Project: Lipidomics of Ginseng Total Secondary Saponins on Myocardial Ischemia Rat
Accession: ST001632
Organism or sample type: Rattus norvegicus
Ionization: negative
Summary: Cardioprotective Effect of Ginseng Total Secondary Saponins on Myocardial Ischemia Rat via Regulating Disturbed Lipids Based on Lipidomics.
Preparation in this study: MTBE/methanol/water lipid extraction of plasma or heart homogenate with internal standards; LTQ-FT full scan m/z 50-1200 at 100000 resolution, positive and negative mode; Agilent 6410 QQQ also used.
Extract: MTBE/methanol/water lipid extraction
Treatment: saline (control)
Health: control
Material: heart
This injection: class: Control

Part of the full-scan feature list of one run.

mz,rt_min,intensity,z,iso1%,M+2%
848.544,12.27,6.8e4,-,-,-
776.544,12.27,6.5e4,1,46,-
826.558,12.28,2.3e6,1,47,11
894.547,12.28,2.8e4,1,48,-
766.539,12.28,1.9e4,1,54,-
413.285,12.28,1.8e4,2,41,-
747.516,12.30,5.5e6,1,44,9
413.280,12.30,9.2e4,2,48,-
748.571,12.30,1.7e4,-,-,-
827.541,12.30,1.5e4,-,-,-
788.523,12.33,2.0e5,1,49,12
747.539,12.33,2.3e4,1,66,-
401.285,12.33,1.5e4,2,39,-
802.558,12.34,2.3e6,1,44,10
852.575,12.34,3.6e5,1,50,13
401.280,12.34,8.7e4,2,47,-
810.528,12.36,5.9e4,1,50,13
849.547,12.36,3.5e4,1,22,-
870.547,12.36,2.4e4,1,54,-
828.574,12.39,1.3e6,1,46,12
414.287,12.39,5.6e4,2,42,-
748.503,12.39,2.1e4,-,-,-
761.581,12.39,1.5e4,1,39,-
896.563,12.41,2.6e4,1,47,-
764.543,12.41,2.0e4,1,50,-
738.507,12.42,5.1e5,1,48,12
786.528,12.44,4.0e4,1,53,-
764.522,12.46,6.8e5,1,44,9
714.507,12.46,5.0e5,1,38,9
776.522,12.46,6.4e4,1,45,-
773.533,12.46,6.1e4,-,-,-
790.559,12.46,3.7e4,1,40,-
782.494,12.46,2.1e4,1,49,-
887.565,12.46,2.0e4,1,51,-
840.575,12.47,1.8e5,1,51,13
740.522,12.49,8.7e5,1,40,8
812.580,12.49,3.8e4,1,45,-
878.589,12.51,1.1e6,1,51,14
774.527,12.51,1.9e5,1,44,-
439.295,12.51,4.5e4,2,46,-
946.578,12.51,3.0e4,1,56,-
808.510,12.51,2.7e4,1,52,-
816.575,12.52,1.9e5,1,52,13
824.544,12.52,1.2e5,1,50,-
812.543,12.52,3.8e4,1,54,-
800.544,12.54,5.9e4,1,44,-
838.595,12.54,1.9e4,1,33,18
836.544,12.54,1.8e4,1,50,-
842.592,12.54,1.5e4,1,41,-
778.559,12.56,8.2e5,1,40,9
775.596,12.56,3.1e5,1,46,11
752.523,12.56,5.4e4,1,47,-
846.547,12.56,2.9e4,1,52,-
858.526,12.56,2.8e4,1,49,-
843.582,12.56,1.5e4,-,-,-
872.563,12.57,2.8e4,1,46,-
804.574,12.59,1.8e6,1,42,10
790.537,12.59,1.1e6,1,45,10
880.607,12.60,1.1e5,1,51,15
402.287,12.60,5.7e4,2,48,-
854.589,12.64,3.5e6,1,48,11
801.612,12.64,2.8e4,1,48,15
427.295,12.65,1.2e5,2,58,-
922.578,12.65,3.1e4,1,42,-
427.301,12.65,3.0e4,2,38,-
415.295,12.67,6.4e4,1,17,-
790.518,12.67,3.3e4,1,57,14
582.510,12.69,3.6e4,1,31,-
830.589,12.70,3.6e6,1,42,10
415.295,12.70,1.3e5,2,53,-
415.300,12.70,3.0e4,2,29,-
728.523,12.70,1.8e4,1,39,-
898.578,12.72,5.7e4,1,44,15
838.559,12.72,2.9e4,1,52,-
690.507,12.73,6.1e4,1,46,-
770.569,12.73,2.1e4,1,57,-
775.548,12.77,4.4e4,1,42,-
856.607,12.78,9.1e4,1,58,18
766.537,12.80,3.2e6,1,42,9
868.607,12.81,3.5e4,1,56,-
804.554,12.81,3.2e4,1,46,-
818.591,12.81,3.1e4,1,37,-
834.526,12.81,3.0e4,1,55,-
716.522,12.83,3.9e6,1,38,7
789.547,12.83,2.8e4,-,-,-
788.544,12.88,6.0e4,-,-,-
844.606,12.88,5.9e4,1,48,17
883.625,12.88,3.1e4,1,34,-
742.537,12.89,2.8e6,1,41,8
792.553,12.89,3.6e5,1,47,-
784.510,12.89,4.7e4,1,49,11
790.596,12.89,1.6e4,1,46,-
768.554,12.91,1.9e5,1,52,11
780.553,12.91,1.4e5,1,52,12
810.525,12.91,4.2e4,1,39,-
818.569,12.91,3.6e4,1,61,-
752.558,12.91,2.0e4,1,40,-
778.574,12.91,1.7e4,-,-,-
806.590,12.93,2.7e5,1,47,13
882.622,12.93,6.2e4,-,-,-
